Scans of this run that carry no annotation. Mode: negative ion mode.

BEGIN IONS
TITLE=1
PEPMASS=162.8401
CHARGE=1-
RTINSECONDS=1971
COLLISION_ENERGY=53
61.9884 81
62.7237 65
62.9590 67
72.8631 60
127.3243 60
162.8403 100
END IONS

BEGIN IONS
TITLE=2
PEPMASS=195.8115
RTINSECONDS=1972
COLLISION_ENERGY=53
54.0218 38
91.9727 43
138.0445 40
158.0408 48
160.8438 100
END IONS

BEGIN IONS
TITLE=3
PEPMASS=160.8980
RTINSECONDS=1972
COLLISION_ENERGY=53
65.0402 80
65.0461 75
101.9042 100
END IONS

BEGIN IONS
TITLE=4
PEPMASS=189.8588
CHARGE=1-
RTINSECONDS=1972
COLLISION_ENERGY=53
50.1901 68
61.9883 100
70.6987 75
71.7903 72
108.7240 74
110.4026 79
171.8177 87
END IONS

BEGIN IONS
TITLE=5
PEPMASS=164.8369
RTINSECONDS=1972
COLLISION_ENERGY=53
50.2185 97
57.4226 100
92.9575 95
END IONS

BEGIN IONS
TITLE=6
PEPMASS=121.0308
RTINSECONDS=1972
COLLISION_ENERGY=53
51.6732 44
59.3513 49
60.7214 51
102.4024 57
108.0690 55
119.4324 58
121.0309 100
END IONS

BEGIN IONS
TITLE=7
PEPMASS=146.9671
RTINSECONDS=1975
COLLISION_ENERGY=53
61.9882 100
END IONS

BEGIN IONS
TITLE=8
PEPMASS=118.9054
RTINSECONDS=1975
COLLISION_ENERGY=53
51.9775 66
53.1168 65
53.9014 76
68.8299 67
69.1894 72
69.3774 65
91.9767 77
97.7219 80
108.6917 100
END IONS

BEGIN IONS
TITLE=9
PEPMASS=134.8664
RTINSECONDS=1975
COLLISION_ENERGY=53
87.0040 15
99.9269 41
134.8671 100
END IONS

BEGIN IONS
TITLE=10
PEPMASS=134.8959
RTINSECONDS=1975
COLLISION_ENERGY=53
99.9268 43
115.0016 18
128.1248 22
134.8959 100
END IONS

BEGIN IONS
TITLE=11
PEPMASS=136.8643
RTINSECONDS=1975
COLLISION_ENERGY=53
71.8792 41
81.9569 38
91.9721 48
91.9770 52
99.9272 40
123.9865 45
136.8639 100
END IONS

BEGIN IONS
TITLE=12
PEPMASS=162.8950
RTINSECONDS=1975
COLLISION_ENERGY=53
61.9882 100
70.9860 52
91.9729 98
END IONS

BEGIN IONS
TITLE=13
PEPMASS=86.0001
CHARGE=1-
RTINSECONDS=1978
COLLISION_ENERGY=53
71.7252 21
72.7679 24
82.6226 21
83.7123 20
86.0003 100
END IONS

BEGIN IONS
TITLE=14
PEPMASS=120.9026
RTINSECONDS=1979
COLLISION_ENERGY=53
56.7941 84
58.4326 84
65.5608 100
91.4951 91
96.0055 100
98.6007 89
END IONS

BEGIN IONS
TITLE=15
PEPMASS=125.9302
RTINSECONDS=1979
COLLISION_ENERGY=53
56.5137 59
91.9748 99
106.4911 75
125.9299 100
END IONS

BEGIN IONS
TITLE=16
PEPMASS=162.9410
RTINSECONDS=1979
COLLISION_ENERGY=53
50.4072 26
61.8424 27
61.9883 100
74.5411 36
82.7272 31
83.1866 34
END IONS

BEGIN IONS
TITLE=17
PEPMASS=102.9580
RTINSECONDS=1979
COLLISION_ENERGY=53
50.7958 98
54.2805 100
54.7386 97
55.5128 93
59.3332 88
65.6898 88
END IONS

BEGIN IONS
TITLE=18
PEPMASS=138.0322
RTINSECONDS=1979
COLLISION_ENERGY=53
50.6481 85
51.3428 69
54.4830 83
56.9502 74
70.3444 79
112.8355 100
119.6561 85
END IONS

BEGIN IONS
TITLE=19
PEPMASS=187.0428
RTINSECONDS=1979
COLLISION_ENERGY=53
51.6960 84
53.9989 73
56.1934 76
65.1972 84
66.7234 88
76.3496 81
89.3201 85
97.0844 84
110.1883 84
132.7908 84
139.5428 94
159.5217 100
END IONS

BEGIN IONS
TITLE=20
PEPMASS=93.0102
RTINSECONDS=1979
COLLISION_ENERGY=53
59.2073 34
65.0144 74
67.5588 44
93.0100 100
END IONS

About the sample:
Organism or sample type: Rattus norvegicus
Mass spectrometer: Thermo Q Exactive Orbitrap
Study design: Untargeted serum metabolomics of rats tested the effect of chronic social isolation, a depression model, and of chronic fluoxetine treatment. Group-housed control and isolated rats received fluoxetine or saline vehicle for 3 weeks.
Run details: treatment: fluoxetine; material: serum; dose: 15 mg/kg/day; time: 3 weeks treatment; health: control (group housed)
Dataset: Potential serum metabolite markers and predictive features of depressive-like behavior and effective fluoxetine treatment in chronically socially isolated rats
